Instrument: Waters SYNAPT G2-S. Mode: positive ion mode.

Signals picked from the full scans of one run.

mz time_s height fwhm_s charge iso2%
325.197 486 3.7e2 28 - -
268.300 486 2.4e2 20 - -
381.222 486 2.1e2 20 - -
215.088 490 1.8e2 28 - -
367.243 493 5.6e2 20 - -
175.132 493 4.5e2 23 - -
305.208 493 3.6e2 84 - -
101.509 493 3.5e2 31 - -
213.108 493 3.1e2 40 - -
271.153 493 2.7e2 31 - -
355.152 493 2.4e2 44 - -
140.962 493 2.2e2 23 - -
286.310 498 1.2e3 25 - -
241.176 498 1.2e3 16 - -
249.182 498 1.0e3 23 - -
436.344 498 9.1e2 33 1 -
251.125 498 3.2e2 36 - -
414.335 498 2.5e2 23 - -
275.160 498 2.2e2 28 - -
133.063 501 1.9e3 124 - -
315.195 501 1.7e3 28 - -
593.337 501 1.0e3 16 - -
321.203 501 8.3e2 36 - -
291.194 501 4.6e2 53 - -
119.089 501 2.3e2 44 - -
768.443 506 2.3e3 12 - -
790.456 506 2.0e3 12 2 -
124.964 506 1.8e3 104 - -
658.380 506 1.8e3 16 2 -
385.177 506 1.1e3 36 1 -
549.309 506 9.9e2 16 - -
133.974 506 4.6e2 51 - -
637.371 506 2.9e2 16 - -
293.210 509 6.5e2 48 - -
383.308 509 4.8e2 40 - -
401.151 509 3.3e2 93 - -
251.163 509 2.7e2 51 - -
360.236 509 1.9e2 28 - -
126.960 514 7.4e2 76 - -
221.116 514 4.5e2 57 - -
161.097 514 2.9e2 33 - -
195.122 514 2.7e2 68 - -
165.114 514 2.6e2 45 - -
117.960 518 1.2e3 194 - -
360.362 518 1.1e3 20 - -
100.510 518 9.1e2 43 - -
263.198 518 9.0e2 33 - -
221.148 518 1.7e2 28 - -
313.234 521 1.9e3 15 - -
517.332 521 7.5e2 25 - -
156.042 521 6.7e2 133 - -
353.173 521 5.3e2 28 - -
167.986 521 3.7e2 56 - -
107.060 521 2.9e2 48 - -
125.973 521 2.7e2 40 - -
279.192 526 1.9e3 20 - -
379.245 526 1.2e3 23 - -
383.183 526 7.1e2 20 - -
317.207 526 6.6e2 33 - -
441.222 526 3.3e2 33 - -
116.972 526 3.2e2 56 - -
277.213 529 1.2e3 21 - -
149.024 529 1.2e3 16 - -
165.991 529 6.5e2 92 - -
174.089 529 4.8e2 169 - -
140.991 534 8.1e2 20 - -
108.068 534 2.4e2 84 - -
295.187 538 9.8e2 20 - -
319.224 538 6.6e2 53 - -
349.234 538 6.3e2 41 - -
215.889 538 2.7e2 25 - -
311.219 542 1.0e3 28 - -
321.239 542 9.7e2 20 - -
354.286 542 3.0e2 32 - -
572.411 542 2.8e2 20 - -
550.428 546 2.2e3 32 1 -
345.236 546 1.7e3 12 - -
291.229 546 1.5e3 24 - -
132.056 546 4.4e2 104 - -
181.072 546 4.0e2 80 - -
301.164 546 3.6e2 40 - -
414.275 546 2.5e2 20 - -
350.265 549 1.8e3 28 - -
619.435 549 1.4e3 12 - -
339.158 549 6.1e2 33 - -
171.119 549 4.9e2 28 - -
482.310 549 4.2e2 24 - -
399.213 554 1.4e3 20 - -
309.202 554 8.6e2 21 - -
307.224 554 6.0e2 28 - -
438.287 554 4.6e2 15 - -
443.295 558 1.6e3 17 - -
305.244 558 1.4e3 28 - -
251.045 558 1.0e3 20 - -
531.347 558 3.4e2 28 - -
310.204 558 3.2e2 40 - -
491.296 562 2.0e3 13 - -
535.323 562 1.6e3 25 - -
199.180 562 1.2e3 28 - -
367.245 562 9.8e2 21 - -
